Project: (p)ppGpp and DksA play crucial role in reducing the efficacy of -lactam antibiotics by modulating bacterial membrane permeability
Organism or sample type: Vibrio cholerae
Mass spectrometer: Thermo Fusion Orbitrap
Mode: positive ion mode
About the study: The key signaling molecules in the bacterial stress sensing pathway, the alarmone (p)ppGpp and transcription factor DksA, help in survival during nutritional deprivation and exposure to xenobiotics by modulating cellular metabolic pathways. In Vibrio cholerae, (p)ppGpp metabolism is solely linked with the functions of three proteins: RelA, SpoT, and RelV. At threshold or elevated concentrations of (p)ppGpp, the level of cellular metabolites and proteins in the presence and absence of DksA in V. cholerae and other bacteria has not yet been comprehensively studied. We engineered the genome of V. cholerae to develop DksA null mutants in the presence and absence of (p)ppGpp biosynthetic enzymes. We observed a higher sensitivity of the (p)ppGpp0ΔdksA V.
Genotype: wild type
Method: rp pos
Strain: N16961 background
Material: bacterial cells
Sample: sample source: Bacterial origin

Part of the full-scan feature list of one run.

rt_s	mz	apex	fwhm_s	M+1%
523	251.164	2.0e4	10	-
523	309.227	2.0e4	7	-
523	273.242	1.8e4	129	-
523	781.165	1.6e4	9	-
523	159.982	1.4e4	107	-
523	144.102	1.0e4	35	-
523	104.071	8.5e3	16	-
523	196.141	8.3e3	10	-
525	195.099	3.9e4	35	-
525	331.209	2.4e4	7	-
525	231.159	2.2e4	16	-
525	255.123	1.6e4	7	-
525	109.065	1.5e4	47	-
525	203.128	1.5e4	25	-
525	103.006	7.8e3	18	-
525	115.112	7.5e3	35	-
525	181.085	6.6e3	12	-
527	225.110	5.3e4	7	-
527	497.308	2.5e4	11	-
527	112.120	1.4e4	437	-
527	175.133	1.4e4	269	-
527	171.102	1.3e4	40	-
527	155.070	1.1e4	14	-
527	163.988	1.0e4	32	-
527	151.975	8.2e3	14	-
527	126.055	6.7e3	14	-
528	207.159	3.8e4	9	-
528	151.075	3.7e4	12	-
528	256.154	2.7e4	7	-
528	335.110	1.6e4	14	-
528	100.112	1.1e4	115	-
528	299.126	1.1e4	168	-
528	99.044	8.5e3	19	-
528	231.099	7.4e3	14	-
530	239.128	4.8e4	16	-
530	183.138	3.9e4	14	-
530	205.120	3.0e4	9	-
530	117.989	1.6e4	124	-
530	88.969	1.3e4	55	-
530	156.953	9.1e3	18	-
530	143.959	8.9e3	32	-
532	214.090	5.0e4	9	-
532	134.081	4.5e4	299	-
532	288.253	4.2e4	7	-
532	298.954	4.0e4	28	52
532	136.990	3.9e4	379	-
532	291.120	3.5e4	9	-
532	199.073	2.4e4	11	-
532	263.089	2.3e4	18	-
532	122.930	1.7e4	97	-
532	288.225	1.4e4	56	-
532	207.102	1.1e4	21	-
532	149.133	9.0e3	21	-
534	293.136	5.2e4	9	-
534	181.122	2.3e4	99	-
534	177.090	1.9e4	26	-
534	185.081	1.5e4	70	-
534	274.165	1.3e4	11	-
534	269.116	1.2e4	11	-
534	287.125	1.2e4	32	-
534	256.079	1.2e4	35	-
534	277.265	9.9e3	33	-
536	362.660	3.6e4	26	58
536	290.269	3.2e4	9	-
536	251.125	3.0e4	14	-
536	165.091	2.2e4	18	-
536	265.143	2.2e4	11	-
536	263.125	1.6e4	23	-
536	229.143	1.6e4	19	-
536	267.159	1.4e4	18	-
536	237.183	1.1e4	44	-
536	141.066	1.1e4	33	-
536	191.143	9.5e3	26	-
536	216.129	8.9e3	26	-
537	207.099	5.3e4	9	-
537	87.044	4.5e4	9	-
537	214.180	4.5e4	7	-
537	185.117	4.4e4	7	-
537	221.117	1.9e4	37	-
537	207.138	1.8e4	18	-
537	174.128	1.5e4	86	-
537	285.110	1.2e4	30	-
537	142.949	1.1e4	108	-
537	170.126	9.3e3	14	-
537	167.068	9.0e3	16	-
539	441.152	4.6e4	7	-
539	419.170	3.4e4	28	-
539	277.105	2.8e4	9	-
539	275.125	2.5e4	11	-
539	249.113	1.7e4	16	-
539	183.101	1.3e4	28	-
539	241.205	8.8e3	14	-
539	217.216	8.8e3	19	-
541	225.148	2.2e4	16	-
541	201.149	1.9e4	446	-
541	421.031	1.8e4	28	-
541	186.222	1.6e4	9	-
541	121.016	1.3e4	218	-
541	70.981	1.1e4	150	-
541	82.945	1.1e4	55	-
541	313.274	1.0e4	26	-
541	288.278	9.4e3	7	-
541	315.120	9.0e3	12	-
543	163.079	5.0e4	301	-
543	335.254	4.4e4	9	-
543	307.116	3.4e4	11	-
543	189.089	2.5e4	7	-
543	310.207	2.1e4	42	-
543	302.160	1.6e4	12	-
543	243.099	1.4e4	33	-
543	235.130	1.4e4	23	-
544	229.120	2.2e4	11	-
544	231.102	2.1e4	7	-
544	197.115	2.1e4	69	-
544	307.783	1.5e4	21	-
544	241.084	1.4e4	25	-
544	199.133	1.4e4	74	-
544	259.094	1.2e4	7	-
544	250.103	1.1e4	21	-
544	151.005	8.2e3	7	-
546	193.122	5.1e4	25	-
546	179.104	2.5e4	9	-
546	367.269	1.8e4	7	-
546	118.069	1.5e4	483	-
546	442.301	1.4e4	129	-
546	289.141	1.0e4	18	-
548	376.676	1.7e4	16	-
548	421.365	1.6e4	32	-
548	351.249	1.2e4	7	-
548	143.997	9.0e3	39	-
548	192.008	8.8e3	23	-
550	257.078	3.3e4	5	-
550	181.050	3.2e4	9	-
550	288.181	2.5e4	18	-
550	303.120	1.6e4	26	-
550	342.567	1.5e4	23	-
550	219.028	1.0e4	19	-
551	191.164	4.3e4	7	-
551	315.134	2.3e4	7	-
551	319.284	1.9e4	441	-
551	309.131	1.5e4	12	-
553	187.112	3.6e4	11	-
553	307.532	3.0e4	32	-
553	233.117	2.7e4	5	-
553	215.105	2.0e4	19	-
553	229.180	1.5e4	14	-
553	133.962	1.1e4	102	-
553	127.979	1.1e4	154	-
555	243.195	4.8e4	7	-
555	159.117	4.2e4	11	-
555	305.136	3.3e4	14	-
555	283.118	3.2e4	14	-
555	187.133	2.9e4	26	-
555	235.133	2.8e4	12	-
555	504.306	2.7e4	26	-
555	403.175	1.5e4	11	-
555	173.078	1.4e4	81	-
555	151.148	1.3e4	14	-
555	302.144	1.2e4	35	-
555	81.053	1.0e4	12	-
557	185.096	4.8e4	11	-
557	137.096	3.1e4	12	-
557	217.122	2.9e4	11	-
557	299.124	2.5e4	16	-
557	251.125	2.1e4	7	-
557	241.180	1.9e4	16	-
557	207.136	1.8e4	28	-
557	468.077	1.6e4	21	-
557	183.101	1.3e4	11	-
557	175.985	1.2e4	102	-
557	229.143	9.4e3	19	-
557	139.148	9.4e3	16	-
558	121.101	3.4e4	14	-
558	231.099	2.7e4	7	-
558	221.117	1.4e4	16	-
558	133.959	1.3e4	122	-
558	161.096	1.2e4	39	-
558	259.227	8.9e3	14	-
560	455.417	4.3e4	21	115
560	245.115	4.2e4	9	-
560	393.298	2.9e4	28	-
560	183.138	2.7e4	46	-
560	94.065	1.8e4	266	-
560	289.274	1.6e4	263	-
560	120.020	1.3e4	209	-
562	205.122	4.5e4	9	-
562	342.316	4.5e4	37	-
562	317.542	4.3e4	28	-
562	253.141	3.4e4	5	-
562	317.793	2.9e4	21	-
562	467.410	2.8e4	19	91
562	154.956	2.6e4	164	-
562	423.054	2.4e4	37	-
562	263.164	2.0e4	47	-
562	217.159	1.3e4	12	-
562	113.019	1.3e4	134	-
562	235.154	1.1e4	19	-
562	371.163	1.0e4	7	-
564	175.112	4.2e4	9	-
564	257.152	1.6e4	14	-
565	172.170	1.3e4	9	-
567	437.312	4.4e4	7	-
567	509.334	3.6e4	9	-
567	329.005	3.3e4	7	-
567	214.253	3.2e4	7	-
567	327.008	2.4e4	10	-
567	277.265	1.7e4	32	-
569	658.477	4.0e4	9	-
569	313.176	1.3e4	10	-
571	115.112	4.9e4	10	-
571	186.222	4.8e4	5	-
571	213.148	1.5e4	44	-
572	165.127	5.2e4	26	-
572	263.125	4.2e4	7	-
572	237.183	2.7e4	42	-
572	263.056	2.3e4	19	-
572	256.191	2.0e4	7	-
572	148.975	1.3e4	12	-
574	467.409	3.2e4	37	-
574	219.138	3.1e4	12	-
574	147.120	2.9e4	46	-
574	339.155	1.8e4	16	-
574	141.127	1.8e4	51	-
574	303.290	1.7e4	16	-
574	231.136	1.6e4	14	-
574	409.163	1.4e4	21	-
576	407.302	4.8e4	11	-
576	167.143	3.3e4	54	-
576	478.368	3.1e4	18	-
576	312.217	2.7e4	12	-
576	325.271	2.0e4	12	-
576	379.282	1.9e4	16	-
578	293.136	4.4e4	9	-
578	279.099	3.8e4	9	-
578	259.130	2.8e4	9	-
578	273.206	2.8e4	14	-
578	141.091	2.8e4	18	-
578	227.164	2.6e4	19	-
578	423.388	1.8e4	46	-
578	227.163	1.7e4	9	-
578	305.175	1.7e4	14	-
578	259.190	1.5e4	12	-
578	217.107	1.1e4	9	-
578	209.116	1.0e4	16	-
579	239.125	3.5e4	16	-
581	189.127	4.6e4	16	-
581	186.185	3.8e4	9	-
581	214.113	2.8e4	60	-
581	285.144	2.6e4	12	-
581	251.162	2.5e4	11	-
581	265.180	2.2e4	9	-
581	221.117	2.0e4	14	-
581	456.086	1.9e4	14	-
581	216.129	1.2e4	11	-
581	237.221	1.1e4	16	-
583	207.138	4.0e4	14	-
583	167.070	4.0e4	11	-
583	196.105	3.6e4	5	-
583	285.110	1.7e4	11	-
583	259.167	1.6e4	18	-
583	181.029	1.3e4	30	-
583	100.112	1.2e4	16	-
583	181.050	1.0e4	18	-
585	255.136	4.2e4	9	-
585	177.055	2.5e4	12	-
585	131.961	2.1e4	226	-
585	151.075	2.1e4	18	-
585	281.115	1.7e4	7	-
585	192.131	1.5e4	23	-
586	237.146	4.4e4	12	-
586	270.279	3.6e4	19	-
586	253.180	2.9e4	16	-
586	244.191	2.7e4	11	-
586	275.162	2.6e4	11	-
586	81.017	1.6e4	210	-
586	173.985	1.5e4	23	-
586	206.102	1.5e4	72	-
586	273.242	1.5e4	30	-
586	171.102	1.4e4	16	-
586	148.975	1.4e4	14	-
586	218.028	1.3e4	11	-
586	179.106	1.2e4	12	-
586	109.065	1.2e4	12	-
588	213.125	4.8e4	9	-
588	130.963	3.5e4	235	-
588	207.063	1.4e4	12	-
588	241.180	1.2e4	21	-
590	157.084	5.2e4	83	-
590	187.112	4.4e4	14	-
590	173.096	2.6e4	21	-
590	197.115	2.4e4	92	-
590	107.967	1.8e4	180	-
590	553.241	1.7e4	12	-
590	256.079	1.6e4	26	-
590	355.188	1.4e4	19	-
590	72.045	1.3e4	18	-
590	133.101	1.2e4	23	-
590	134.038	1.2e4	19	-
592	228.269	4.7e4	5	-
592	162.991	4.5e4	40	-
592	80.948	4.2e4	58	-
592	231.159	3.2e4	11	-
592	140.032	2.2e4	62	-
592	353.172	2.2e4	21	-
592	257.136	1.8e4	166	-
592	82.945	1.6e4	35	-
592	88.991	1.4e4	44	-
592	122.930	1.4e4	26	-
592	86.060	1.2e4	33	-
594	205.988	4.5e4	201	-
594	231.138	2.8e4	16	-
594	329.172	2.3e4	37	-
594	569.489	2.3e4	32	-
594	202.033	1.9e4	108	-
594	165.091	1.8e4	42	-
594	197.018	1.7e4	58	-
594	251.201	1.7e4	12	-
594	305.211	1.6e4	11	-
594	617.933	1.5e4	11	-
594	357.167	1.4e4	19	-
594	448.117	1.3e4	18	-
594	183.101	1.3e4	32	-
594	225.183	1.2e4	30	-
595	317.141	5.3e4	64	-
595	161.094	3.9e4	178	-
595	100.076	1.7e4	92	-
595	319.191	1.6e4	28	-
595	289.274	1.3e4	14	-
597	716.552	4.3e4	9	-
597	331.189	3.6e4	11	-
597	320.316	3.4e4	16	-
597	337.075	3.2e4	14	-
597	721.507	3.2e4	7	-
597	243.196	1.7e4	32	-
597	113.019	1.5e4	23	-
597	137.096	1.4e4	18	-
597	107.086	1.4e4	18	-
597	159.969	1.2e4	16	-
597	88.969	1.2e4	14	-
599	459.326	3.8e4	11	-
599	175.148	2.8e4	14	-
599	289.180	2.1e4	33	-
599	191.179	1.7e4	12	-
601	247.170	5.3e4	14	-
601	270.185	3.7e4	7	-
601	267.196	3.7e4	11	-
601	483.272	2.7e4	16	-
601	311.258	2.6e4	18	-
601	120.020	1.7e4	58	-
601	175.133	1.5e4	51	-
601	335.220	1.3e4	25	-
602	381.261	4.6e4	9	-
602	213.185	4.6e4	39	-
602	505.254	2.8e4	18	-
602	229.180	1.9e4	46	-
602	362.339	1.8e4	12	-
602	750.466	1.5e4	21	-
602	130.050	1.5e4	35	-
604	495.308	4.6e4	11	-
604	312.197	4.2e4	33	-
604	245.733	3.8e4	7	-
604	321.206	3.2e4	28	-
604	343.188	2.5e4	30	-
604	225.185	2.1e4	23	-
604	279.193	2.1e4	9	-
604	304.231	2.0e4	40	-
604	289.180	1.8e4	25	-
604	257.211	1.2e4	32	-
604	313.178	1.2e4	14	-
606	297.182	3.9e4	7	-
606	272.258	3.3e4	5	-
606	277.216	3.0e4	14	-
606	273.185	2.7e4	30	-
606	208.170	2.6e4	9	-
606	344.984	1.9e4	7	-
606	351.091	1.5e4	12	-
608	452.277	4.1e4	14	-
608	522.648	3.8e4	7	-
608	551.894	3.2e4	14	-
608	279.232	3.1e4	16	-
608	299.198	2.7e4	9	-
608	372.728	2.5e4	23	-
608	657.324	2.2e4	7	-
608	442.301	2.1e4	81	-
608	117.989	1.5e4	42	-
608	465.390	1.5e4	11	-
609	259.190	4.9e4	18	-
609	286.310	4.3e4	5	-
609	596.598	4.2e4	51	43
609	269.212	3.7e4	26	-
609	297.082	2.5e4	39	-
609	75.100	1.5e4	14	-
609	173.078	1.4e4	48	-
609	794.518	1.2e4	11	-
611	299.306	5.4e4	5	-
611	385.134	5.3e4	7	-
611	353.108	4.0e4	7	-
611	272.204	3.5e4	35	-
611	261.185	3.2e4	20	-
611	356.352	3.1e4	7	-
